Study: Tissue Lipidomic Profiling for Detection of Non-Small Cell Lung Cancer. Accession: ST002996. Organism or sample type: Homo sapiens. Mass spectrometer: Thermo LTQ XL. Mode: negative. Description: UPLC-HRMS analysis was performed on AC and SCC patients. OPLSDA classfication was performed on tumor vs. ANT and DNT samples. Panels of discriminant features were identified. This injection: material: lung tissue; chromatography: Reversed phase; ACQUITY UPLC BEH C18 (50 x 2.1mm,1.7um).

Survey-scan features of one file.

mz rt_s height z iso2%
648.9131 835 5.7e4 - -
948.7063 835 4.2e4 - -
133.9980 836 4.8e5 - -
898.6517 836 2.2e5 1 -
810.6798 836 1.6e5 1 -
147.0014 836 6.1e4 - -
180.0035 836 4.3e4 - -
213.0042 837 5.8e4 - -
186.1122 837 4.7e4 - -
144.0188 837 4.6e4 - -
169.9981 837 4.1e4 - -
152.0086 837 3.8e4 - -
696.6402 838 3.1e5 1 -
665.6258 838 6.7e4 - -
133.0391 838 4.3e4 - -
209.0655 838 2.7e4 - -
669.6223 840 3.5e5 1 -
701.5090 840 1.1e5 1 -
864.7131 840 1.0e5 - -
895.6225 840 8.8e4 - -
191.0184 840 7.9e4 - -
227.0198 840 5.2e4 - -
878.7006 840 4.8e4 - -
134.8636 840 4.3e4 - -
231.9990 840 3.7e4 - -
696.6065 841 1.3e5 - -
737.6091 841 1.2e5 - -
723.6244 841 8.7e4 - -
923.0079 841 7.4e4 - -
685.6114 841 6.9e4 - -
942.6958 841 5.9e4 - -
1007.7308 841 5.7e4 1 -
836.5426 841 5.0e4 - -
813.6839 841 5.0e4 - -
1034.7504 841 4.6e4 - -
219.0079 841 3.3e4 - -
145.0854 841 3.3e4 - -
774.6216 842 3.7e5 1 14
900.7066 842 1.2e5 1 -
738.6604 842 9.2e4 1 -
950.7211 842 6.8e4 - -
806.6468 842 5.7e4 - -
338.1966 842 5.5e4 - -
712.6460 843 4.3e5 1 12
173.9931 843 4.4e4 - -
163.0216 843 3.5e4 - -
960.5268 843 3.3e4 - -
670.5903 844 4.8e5 1 31
780.6319 844 3.4e5 1 -
924.7095 844 1.5e5 1 -
941.6929 844 9.3e4 - -
169.0498 844 3.6e4 - -
658.5922 844 3.3e4 - -
886.5532 844 3.3e4 - -
145.9981 845 4.5e5 - -
697.6092 845 3.1e5 1 12
848.6704 845 1.8e5 - -
702.6164 845 9.4e4 - -
634.6127 845 6.7e4 - -
130.0494 845 4.3e4 - -
144.0651 845 3.9e4 - -
208.0253 845 3.9e4 - -
792.6107 845 3.1e4 - -
778.6166 847 1.4e5 1 -
700.6005 847 5.4e4 - -
159.9741 847 4.5e4 - -
704.6168 847 3.9e4 - -
165.0395 847 3.9e4 - -
878.6233 847 3.5e4 - -
157.0139 847 3.5e4 - -
184.0138 847 3.3e4 - -
163.0247 847 3.1e4 - -
775.5299 847 3.0e4 - -
157.0856 847 2.7e4 - -
834.6378 848 2.5e5 1 -
758.6012 848 1.6e5 - -
1058.7488 848 5.2e4 - -
1057.7457 848 4.4e4 - -
234.0146 848 4.0e4 - -
836.6525 849 2.3e5 1 20
814.6306 849 9.0e4 - -
817.6447 849 4.1e4 - -
103.0384 849 3.7e4 - -
177.0179 849 3.5e4 - -
870.7023 850 2.5e5 1 -
666.0587 850 4.8e4 - -
303.2321 850 4.1e4 - -
996.6681 850 3.9e4 - -
1083.7630 850 3.9e4 - -
179.0548 850 3.3e4 - -
886.6544 851 1.1e5 - -
938.6895 851 5.8e4 1 -
424.3297 851 2.9e4 - -
133.9980 852 4.6e5 - -
652.6238 852 1.5e5 1 -
746.6259 852 1.1e5 1 -
942.7167 852 8.1e4 1 -
704.6543 852 4.6e4 - -
313.2378 852 2.9e4 - -
916.6998 854 2.7e5 1 20
890.6838 854 1.7e5 1 25
966.7160 854 7.1e4 1 -
121.0391 854 6.2e4 - -
169.9982 854 3.6e4 - -
923.6572 854 3.3e4 - -
710.6210 855 2.8e5 - -
107.0234 855 5.6e4 - -
1033.7464 855 5.5e4 - -
913.7377 855 4.2e4 - -
1060.7666 855 3.5e4 - -
737.6411 856 1.2e5 - -
141.0191 856 4.2e4 - -
127.0020 856 3.2e4 - -
122.0312 857 4.0e4 - -
762.5295 857 3.9e4 - -
648.6274 858 4.1e5 1 11
158.9740 858 2.8e5 - -
955.7078 858 1.3e5 1 32
724.6443 858 5.1e4 - -
136.8901 858 4.0e4 - -
1059.7615 858 4.0e4 - -
764.5975 858 3.9e4 - -
726.6607 858 3.0e4 - -
138.0082 858 2.9e4 - -
808.6117 859 2.2e5 1 -
1009.7460 859 2.0e5 1 19
738.6624 859 2.0e5 1 -
733.6448 859 1.8e5 1 -
960.7412 859 1.6e5 1 -
986.7561 859 1.3e5 1 -
776.5404 859 1.2e5 1 -
766.6579 859 9.2e4 - -
173.6598 859 7.7e4 - -
1035.7617 859 7.7e4 1 45
983.7306 859 6.8e4 1 -
824.6550 859 4.5e4 - -
993.6511 859 3.9e4 - -
887.6545 859 3.8e4 - -
700.9071 859 3.7e4 - -
122.0061 859 2.8e4 - -
846.6764 861 7.7e4 - -
228.0152 861 3.6e4 - -
163.0386 861 3.3e4 - -
227.1279 861 3.1e4 - -
101.0228 861 3.0e4 - -
871.6920 862 4.4e4 - -
791.6511 863 5.3e4 - -
759.5938 863 4.0e4 - -
962.7530 863 3.4e4 - -
884.7194 864 1.5e5 - -
875.6882 864 4.2e4 - -
856.5309 864 3.4e4 - -
666.6383 864 2.8e4 - -
900.6685 865 1.3e5 1 -
255.2322 865 3.1e4 - -
139.0055 866 1.3e5 - -
1085.7766 866 2.7e4 - -
765.6395 868 3.3e5 - -
698.6555 868 1.1e5 - -
1004.7681 868 5.4e4 - -
724.9091 868 3.3e4 - -
134.8633 868 3.2e4 - -
230.0197 868 2.8e4 - -
195.0497 868 2.8e4 - -
1030.7842 869 3.6e4 - -
838.6685 871 3.2e5 1 17
876.7070 871 1.2e5 1 19
725.6406 871 9.8e4 1 -
808.6626 871 6.3e4 1 -
902.7199 871 5.2e4 1 -
740.6747 871 5.0e4 - -
834.6782 871 3.8e4 - -
812.6528 872 4.3e5 1 16
698.6212 872 1.7e5 1 43
1005.7722 872 4.6e4 1 -
980.7676 872 4.0e4 1 -
954.7518 874 3.1e4 - -
199.0964 874 2.7e4 - -
150.0011 874 2.7e4 - -
130.0395 875 4.9e4 - -
109.0391 875 3.9e4 - -
878.5128 875 3.4e4 - -
985.7468 876 8.8e4 1 -
239.1281 876 3.0e4 - -
213.9884 876 2.8e4 - -
680.6554 877 2.1e5 1 -
1011.7623 877 2.0e5 1 28
944.7314 877 5.7e4 1 -
748.6426 877 4.7e4 - -
843.6644 877 3.0e4 - -
988.7728 878 9.7e4 1 31
918.7157 878 7.7e4 1 25
1015.7891 878 4.7e4 1 -
706.6699 878 3.1e4 - -
145.0855 878 2.8e4 - -
1037.7781 879 9.2e4 1 27
1026.7738 879 8.4e4 1 38
225.0118 879 6.7e4 - -
242.9427 879 3.2e4 - -
739.6564 883 1.1e5 1 -
